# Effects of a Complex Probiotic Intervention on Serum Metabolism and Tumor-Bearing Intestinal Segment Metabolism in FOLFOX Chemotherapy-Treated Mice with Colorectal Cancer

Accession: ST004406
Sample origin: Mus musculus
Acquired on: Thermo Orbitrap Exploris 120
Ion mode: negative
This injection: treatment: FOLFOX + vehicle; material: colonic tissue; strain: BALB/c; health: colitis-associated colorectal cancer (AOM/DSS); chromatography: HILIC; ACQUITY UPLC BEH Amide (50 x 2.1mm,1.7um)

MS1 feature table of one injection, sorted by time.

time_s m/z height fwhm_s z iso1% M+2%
99 527.266 1.7e5 7 - - -
99 529.264 1.6e5 6 - - -
99 841.641 1.6e5 6 - - -
99 817.593 1.5e5 5 - - -
99 429.295 1.3e5 3 - - -
99 222.038 1.3e5 7 - - -
99 408.189 1.7e6 5 1 20 38
99 441.240 6.4e5 7 1 28 30
99 285.206 4.4e5 11 - - -
99 295.061 3.5e5 15 - - -
99 818.591 3.3e5 18 1 65 -
99 365.232 2.7e5 7 - - -
99 449.252 2.2e5 5 - - -
99 227.201 2.2e5 37 - - -
99 815.626 2.1e5 5 - - -
99 296.099 2.1e5 7 - - -
99 197.807 1.9e5 21 - - -
99 179.055 1.3e5 15 - - -
100 151.039 5.3e5 5 - - -
100 293.065 4.7e5 5 - - -
100 413.275 3.5e5 5 - - -
100 358.197 3.1e5 5 - - -
100 320.084 2.8e5 4 - - -
100 257.088 2.7e5 5 - - -
100 159.029 2.7e5 28 - - -
100 149.045 2.6e5 27 - - -
100 286.111 2.6e5 5 - - -
100 741.542 2.5e5 9 - - -
100 163.061 2.2e5 5 - - -
100 283.098 1.8e5 3 - - -
100 195.810 1.6e5 9 - - -
100 468.258 1.6e5 5 - - -
100 813.465 1.3e5 5 - - -
101 158.060 3.9e5 30 - - -
101 822.511 3.4e5 7 1 55 38
101 142.020 3.0e5 32 - - -
101 865.504 2.6e5 7 1 51 -
101 795.494 2.4e5 5 - - -
101 228.027 2.3e5 20 - - -
101 811.467 1.8e5 5 - - -
101 107.050 1.7e5 3 - - -
101 797.492 1.6e5 5 - - -
101 394.173 1.6e5 3 - - -
101 546.391 1.4e5 5 - - -
101 504.295 1.3e5 5 - - -
101 489.211 1.1e6 4 1 28 -
101 792.584 9.8e5 7 1 51 14
101 382.080 4.4e5 4 - - -
101 790.570 4.4e5 7 1 78 -
101 253.048 3.8e5 5 - - -
101 183.027 3.6e5 13 - - -
101 514.264 3.6e5 5 - - -
101 142.050 3.4e5 7 - - -
101 552.207 2.8e5 3 - - -
101 838.485 2.8e5 7 1 49 -
101 148.043 2.4e5 5 - - -
101 364.069 2.3e5 4 - - -
101 275.031 2.1e5 4 - - -
101 421.193 2.0e5 3 - - -
101 248.012 1.9e5 3 - - -
101 218.005 1.8e5 18 - - -
101 778.570 1.8e5 7 - - -
101 381.096 1.7e5 3 - - -
101 187.097 1.6e5 5 - - -
101 285.102 1.6e5 4 - - -
101 576.228 1.6e5 7 - - -
101 309.278 1.4e5 5 - - -
102 115.040 1.2e6 10 - - -
102 787.595 9.7e5 6 1 49 -
102 98.026 8.6e5 5 - - -
102 84.620 7.1e5 3 - - -
102 735.518 6.0e5 7 - - -
102 366.134 4.6e5 12 - - -
102 530.278 4.4e5 6 1 34 -
102 453.153 3.4e5 5 - - -
102 154.050 2.9e5 11 - - -
102 849.531 2.8e5 7 1 70 -
102 268.129 2.7e5 20 - - -
102 742.537 2.4e5 28 - - -
102 653.915 2.3e5 4 - - -
102 465.285 2.2e5 7 - - -
102 837.595 2.1e5 6 - - -
102 235.973 2.0e5 22 - - -
102 404.184 1.7e5 5 - - -
102 835.512 1.6e5 6 - - -
102 616.468 1.6e5 5 - - -
102 724.523 1.5e5 9 - - -
102 331.124 1.5e5 12 - - -
102 845.557 1.5e5 6 - - -
102 828.621 1.3e5 6 - - -
103 763.553 1.3e6 7 - - -
103 600.226 9.6e5 5 1 30 -
103 361.124 9.5e5 10 - - -
103 616.200 7.3e5 5 1 27 20
103 518.359 4.6e5 6 1 34 -
103 687.547 4.1e5 5 1 36 -
103 638.893 3.8e5 5 2 42 -
103 991.182 3.5e5 4 2 121 -
103 775.594 2.8e5 5 - - -
103 751.545 2.7e5 26 - - -
103 875.574 2.5e5 5 - - -
103 202.025 2.5e5 22 - - -
103 81.949 2.5e5 7 - - -
103 420.168 1.9e5 3 - - -
103 623.302 1.6e5 3 - - -
103 305.123 1.4e5 4 - - -
103 227.103 1.3e5 7 - - -
103 759.563 1.5e6 5 1 45 -
103 800.589 1.2e6 7 1 50 -
103 803.589 9.5e5 6 1 58 -
103 214.108 8.3e5 26 - - -
103 805.600 5.9e5 7 1 48 59
103 843.583 5.1e5 6 1 42 -
103 84.732 3.4e5 5 - - -
103 84.951 2.4e5 7 - - -
103 161.035 2.1e5 20 - - -
103 325.107 2.0e5 7 - - -
103 786.575 2.0e5 6 - - -
103 101.028 1.8e5 10 - - -
103 329.620 1.8e5 5 - - -
103 820.542 1.4e5 5 - - -
104 747.563 7.8e5 6 1 45 -
104 80.965 6.9e5 5 - - -
104 762.540 5.6e5 7 - - -
104 859.556 3.4e5 6 1 50 -
104 110.975 3.2e5 5 - - -
104 736.523 3.0e5 7 - - -
104 374.074 2.4e5 4 - - -
104 846.560 2.1e5 5 - - -
104 216.123 1.8e5 4 - - -
104 98.030 1.7e5 6 - - -
104 241.046 1.3e5 8 - - -
105 492.344 1.5e6 5 1 26 -
105 155.001 1.1e6 23 - - -
105 102.027 9.6e5 19 - - -
105 146.027 7.7e5 6 - - -
105 138.055 6.1e5 5 - - -
105 95.025 5.3e5 27 - - -
105 626.344 5.0e5 5 1 40 -
105 392.180 4.3e5 4 - - -
105 177.040 4.0e5 26 - - -
105 98.029 3.7e5 7 - - -
105 148.007 3.2e5 6 - - -
105 455.176 2.6e5 4 - - -
105 347.108 2.1e5 7 - - -
105 631.346 2.0e5 3 - - -
105 566.380 1.8e5 4 - - -
105 629.319 1.8e5 4 - - -
105 74.024 1.4e5 4 - - -
105 179.037 1.3e5 7 - - -
105 255.046 1.3e5 4 - - -
105 199.087 1.6e6 4 - - -
105 602.344 1.4e6 5 1 33 -
105 605.319 4.4e5 5 1 33 -
105 578.299 3.4e5 5 - - -
105 478.328 3.2e5 4 - - -
105 549.290 3.0e5 3 - - -
105 733.547 2.8e5 5 - - -
105 143.991 2.3e5 21 - - -
105 589.336 2.1e5 3 - - -
105 408.282 2.0e5 4 - - -
105 187.040 1.5e5 3 - - -
106 490.328 1.2e6 4 1 30 -
106 654.322 7.0e5 3 - - -
106 233.029 6.7e5 24 - - -
106 869.552 6.2e5 4 1 44 -
106 528.309 5.8e5 4 - - -
106 547.274 5.4e5 3 - - -
106 541.323 5.0e5 3 - - -
106 905.515 5.0e5 3 - - -
106 563.248 4.7e5 3 - - -
106 121.029 4.6e5 31 - - -
106 527.309 4.3e5 4 - - -
106 564.365 4.2e5 5 - - -
106 144.030 4.1e5 35 - - -
106 203.022 3.6e5 25 - - -
106 727.411 3.5e5 3 - - -
106 546.315 3.4e5 3 - - -
106 585.350 3.2e5 4 - - -
106 656.337 3.1e5 4 - - -
106 581.363 3.0e5 3 - - -
106 476.312 2.6e5 3 - - -
106 503.266 2.5e5 3 - - -
106 583.335 2.5e5 3 - - -
106 219.977 2.4e5 18 - - -
106 179.032 2.3e5 11 - - -
106 268.030 1.9e5 26 - - -
106 486.092 1.8e5 21 - - -
106 396.135 1.8e5 5 - - -
106 340.059 1.8e5 3 - - -
106 364.123 1.7e5 8 - - -
107 538.349 1.6e6 5 1 30 -
107 500.276 1.4e6 5 - - -
107 524.276 1.4e6 5 - - -
107 488.312 1.3e6 5 1 27 -
107 599.259 1.1e6 7 - - -
107 109.040 1.1e6 11 - - -
107 293.175 1.0e6 44 - - -
107 328.161 8.0e5 6 - - -
107 130.014 6.9e5 20 - - -
